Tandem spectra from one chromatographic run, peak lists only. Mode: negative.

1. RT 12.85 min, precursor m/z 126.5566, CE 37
strong (>30%): 126.9051
weak (<5%): 127.0484

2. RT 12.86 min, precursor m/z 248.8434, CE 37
strong (>30%): 98.9491
medium (5-30%): 126.9051 248.8436
weak (<5%): 112.9860

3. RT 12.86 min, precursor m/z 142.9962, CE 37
strong (>30%): 75.0088
medium (5-30%): 53.6128 60.8691 62.4906 72.5598 80.0286 91.6318 99.7948 100.6064

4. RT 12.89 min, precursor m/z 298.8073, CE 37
strong (>30%): 53.4468 54.6509 71.8635 112.4386 126.9046 132.4550 133.5943 138.6688 199.0096 251.0782

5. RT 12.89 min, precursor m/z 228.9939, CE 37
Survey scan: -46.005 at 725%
strong (>30%): 52.1940 56.5225 76.3726 78.3390 93.5520 102.6568 108.0959 123.7171 126.9050 146.3526 172.8981

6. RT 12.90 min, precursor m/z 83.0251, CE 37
strong (>30%): 83.0251
medium (5-30%): 71.2243 71.2284
weak (<5%): 50.6643 59.1642 61.9782 70.2876

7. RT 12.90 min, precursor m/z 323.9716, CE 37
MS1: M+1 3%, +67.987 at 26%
strong (>30%): 126.9052
medium (5-30%): 251.9506
weak (<5%): 102.0567 111.0604

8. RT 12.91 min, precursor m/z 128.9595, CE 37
strong (>30%): 51.1151 56.4905 63.0200 70.9195 107.9814

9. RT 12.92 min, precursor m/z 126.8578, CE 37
strong (>30%): 126.9051

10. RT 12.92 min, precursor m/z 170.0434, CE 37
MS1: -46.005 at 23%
strong (>30%): 102.0561
medium (5-30%): 53.0488 85.6136
weak (<5%): 63.8288 69.5834 87.7371 111.4155 117.8766 119.5476

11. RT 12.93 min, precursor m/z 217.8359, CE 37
strong (>30%): 126.9051 217.8361
medium (5-30%): 72.3432
weak (<5%): 71.3483 89.4892 92.7001 148.8752 190.7437

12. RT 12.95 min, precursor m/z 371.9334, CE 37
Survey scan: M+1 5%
strong (>30%): 126.9050

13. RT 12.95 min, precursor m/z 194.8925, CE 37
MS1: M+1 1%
strong (>30%): 126.9052
weak (<5%): 71.0188 194.8924

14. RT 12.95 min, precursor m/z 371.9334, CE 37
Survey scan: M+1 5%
strong (>30%): 126.9051

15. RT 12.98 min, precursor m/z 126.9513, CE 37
strong (>30%): 126.9051
weak (<5%): 127.0514

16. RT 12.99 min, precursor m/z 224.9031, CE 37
strong (>30%): 126.9053
weak (<5%): 72.3766

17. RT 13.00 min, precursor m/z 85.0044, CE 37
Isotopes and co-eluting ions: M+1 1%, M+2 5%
strong (>30%): 85.0043
medium (5-30%): 57.9931 72.1601
weak (<5%): 51.8081 55.2373 55.2486 58.3329 63.9697

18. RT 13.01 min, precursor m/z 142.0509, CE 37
strong (>30%): 54.2099 60.0556 79.5778 95.9097

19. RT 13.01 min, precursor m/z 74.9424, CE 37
strong (>30%): 72.9931

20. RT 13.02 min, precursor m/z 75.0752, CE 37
strong (>30%): 72.9931
medium (5-30%): 75.0750

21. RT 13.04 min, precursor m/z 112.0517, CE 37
strong (>30%): 112.0519
medium (5-30%): 57.7318 61.2030 65.2078 82.3818 85.4401

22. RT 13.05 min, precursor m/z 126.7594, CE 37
strong (>30%): 126.9051

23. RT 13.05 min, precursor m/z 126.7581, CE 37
strong (>30%): 126.9051
weak (<5%): 127.0481

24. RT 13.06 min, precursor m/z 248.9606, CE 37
strong (>30%): 98.9491
medium (5-30%): 126.9050
weak (<5%): 112.9860

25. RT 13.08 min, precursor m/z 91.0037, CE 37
strong (>30%): 71.5832 71.5867
medium (5-30%): 70.0110 80.6523

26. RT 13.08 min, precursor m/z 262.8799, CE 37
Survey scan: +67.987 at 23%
strong (>30%): 126.9050 194.8927
medium (5-30%): 51.2406 66.6083 70.8420 70.8461 95.8172 99.1892 103.4756 154.8989

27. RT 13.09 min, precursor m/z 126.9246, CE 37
strong (>30%): 126.9051

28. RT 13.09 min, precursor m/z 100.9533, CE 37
strong (>30%): 84.9513

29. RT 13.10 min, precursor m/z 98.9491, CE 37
strong (>30%): 98.9491
weak (<5%): 82.9542

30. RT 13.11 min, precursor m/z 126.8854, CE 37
strong (>30%): 126.9051

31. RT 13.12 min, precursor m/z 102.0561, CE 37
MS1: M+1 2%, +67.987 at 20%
strong (>30%): 72.6608 102.0561
medium (5-30%): 52.0507 65.4963 75.5213 87.8425 88.2262

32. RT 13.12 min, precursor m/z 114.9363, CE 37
strong (>30%): 114.9364
weak (<5%): 51.8553 62.9100 72.5269 82.1297 84.3314

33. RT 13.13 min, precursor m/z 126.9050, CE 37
strong (>30%): 126.9051

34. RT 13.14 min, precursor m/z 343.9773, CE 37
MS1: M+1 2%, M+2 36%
strong (>30%): 98.9491
medium (5-30%): 242.9846
weak (<5%): 54.4792 58.1576 58.5432 61.3959 116.6201 117.8291 152.5558

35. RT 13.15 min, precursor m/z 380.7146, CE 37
strong (>30%): 126.9051
medium (5-30%): 380.7146

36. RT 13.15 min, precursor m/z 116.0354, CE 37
strong (>30%): 72.4171 72.4206 88.3854 89.0146 107.3832

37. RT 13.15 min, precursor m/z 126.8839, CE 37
strong (>30%): 126.9051

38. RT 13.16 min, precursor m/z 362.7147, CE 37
strong (>30%): 126.9050 362.7157
medium (5-30%): 65.9486
weak (<5%): 125.9554

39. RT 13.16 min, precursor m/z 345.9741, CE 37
strong (>30%): 100.9461
medium (5-30%): 54.0930 60.4493 61.7548 72.4338 72.4375 90.1813 132.4661 233.9414 290.0427 326.4658

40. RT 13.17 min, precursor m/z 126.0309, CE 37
strong (>30%): 126.0311 126.4775

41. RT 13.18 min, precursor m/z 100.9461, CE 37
strong (>30%): 100.9462
weak (<5%): 84.9513

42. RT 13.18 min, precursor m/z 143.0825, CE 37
strong (>30%): 75.0088
medium (5-30%): 80.9151

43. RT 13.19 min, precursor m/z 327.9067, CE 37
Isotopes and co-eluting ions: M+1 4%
strong (>30%): 126.9051

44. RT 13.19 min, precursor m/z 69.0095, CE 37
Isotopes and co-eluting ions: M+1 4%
strong (>30%): 69.0095
medium (5-30%): 53.4156

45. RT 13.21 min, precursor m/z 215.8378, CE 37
strong (>30%): 126.9052 215.8379
weak (<5%): 52.3501 56.8946 69.3836 72.7999 88.3638 195.6281

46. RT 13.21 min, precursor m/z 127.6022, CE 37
strong (>30%): 64.0785 70.0639 105.0564

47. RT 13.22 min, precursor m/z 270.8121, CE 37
strong (>30%): 126.9050
weak (<5%): 270.8126

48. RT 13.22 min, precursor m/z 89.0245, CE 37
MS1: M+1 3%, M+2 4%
strong (>30%): 72.4340 89.0244
medium (5-30%): 56.0215 80.2243 81.8910

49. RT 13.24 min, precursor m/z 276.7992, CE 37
strong (>30%): 126.9050 276.7995

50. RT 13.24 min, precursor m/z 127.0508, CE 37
strong (>30%): 126.9051

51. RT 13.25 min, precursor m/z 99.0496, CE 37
strong (>30%): 82.9541

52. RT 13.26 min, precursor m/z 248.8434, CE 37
strong (>30%): 98.9491
medium (5-30%): 126.9050 248.8436
weak (<5%): 112.9858

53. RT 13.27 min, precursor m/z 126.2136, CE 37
strong (>30%): 126.2119
medium (5-30%): 53.8145 67.3407 72.2975

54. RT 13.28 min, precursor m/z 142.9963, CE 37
strong (>30%): 75.0088
medium (5-30%): 50.4777 68.6037 72.5586 72.5621 77.3032 88.3753 128.0652 136.6609

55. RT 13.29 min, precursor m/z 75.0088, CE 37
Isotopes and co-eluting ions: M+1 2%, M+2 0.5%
strong (>30%): 75.0087
medium (5-30%): 72.9931

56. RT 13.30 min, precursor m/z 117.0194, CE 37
strong (>30%): 73.0295
medium (5-30%): 61.7355 64.9311 70.1625 74.2678 87.0365 99.1328 117.0206

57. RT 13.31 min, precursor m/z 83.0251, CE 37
strong (>30%): 83.0251
medium (5-30%): 51.5851 72.2914

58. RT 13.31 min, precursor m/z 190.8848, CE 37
strong (>30%): 190.8846
medium (5-30%): 71.2956 174.8900
weak (<5%): 54.3874 64.4391 64.6396 130.0215 131.2646

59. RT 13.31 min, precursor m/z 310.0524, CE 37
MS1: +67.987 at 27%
strong (>30%): 102.0561 126.9050 170.0434 174.0770
medium (5-30%): 56.0402 99.0382 162.1259

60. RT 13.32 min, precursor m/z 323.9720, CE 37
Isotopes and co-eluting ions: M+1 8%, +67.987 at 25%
strong (>30%): 126.9050
medium (5-30%): 251.9499
weak (<5%): 209.8543 234.0867 281.7313

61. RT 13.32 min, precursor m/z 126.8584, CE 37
strong (>30%): 126.9052

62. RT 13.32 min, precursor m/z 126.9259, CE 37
strong (>30%): 126.9050

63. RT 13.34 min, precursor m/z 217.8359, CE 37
strong (>30%): 126.9051 217.8362
weak (<5%): 116.9676 148.9271

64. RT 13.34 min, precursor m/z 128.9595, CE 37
strong (>30%): 69.5828 72.6111 89.6106 92.6640 113.6638

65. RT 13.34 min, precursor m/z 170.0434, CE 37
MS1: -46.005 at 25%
strong (>30%): 102.0561
weak (<5%): 53.7278 72.6938 102.9581 137.3816

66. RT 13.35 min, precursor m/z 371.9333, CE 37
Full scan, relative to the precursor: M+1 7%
strong (>30%): 126.9051

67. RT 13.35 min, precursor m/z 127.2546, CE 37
strong (>30%): 126.9051
weak (<5%): 127.0514

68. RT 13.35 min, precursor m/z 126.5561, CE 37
strong (>30%): 126.9053
weak (<5%): 127.0516

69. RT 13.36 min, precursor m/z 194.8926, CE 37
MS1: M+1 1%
strong (>30%): 126.9052
weak (<5%): 71.0207 194.8926

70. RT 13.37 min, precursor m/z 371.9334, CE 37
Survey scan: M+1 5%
strong (>30%): 126.9052
weak (<5%): 71.6775

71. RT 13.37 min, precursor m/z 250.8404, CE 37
strong (>30%): 100.9462
medium (5-30%): 126.9054 250.8417

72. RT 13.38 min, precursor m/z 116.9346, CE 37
strong (>30%): 73.0296 116.9347
medium (5-30%): 72.0360 72.0394

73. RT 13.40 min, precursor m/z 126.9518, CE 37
strong (>30%): 126.9052
weak (<5%): 127.0492

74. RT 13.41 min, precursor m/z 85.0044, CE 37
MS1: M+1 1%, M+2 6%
strong (>30%): 85.0044
medium (5-30%): 72.3950
weak (<5%): 57.9933 67.8451 69.6211

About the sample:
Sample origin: Mus musculus
MS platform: Thermo Q Exactive Plus Orbitrap
Sample: material: primary hepatocytes; time: 60 min after glutamine; treatment: 5 mM glutamine resupply after glutamine-free medium; genotype: wild type; chromatography: Other; HILICpak VT50 2D column (150 mm x 2.0 mm, 5 µm particle size, Shodex, Japan)
Dataset: GLS2KO vs WT mouse hepatocytes
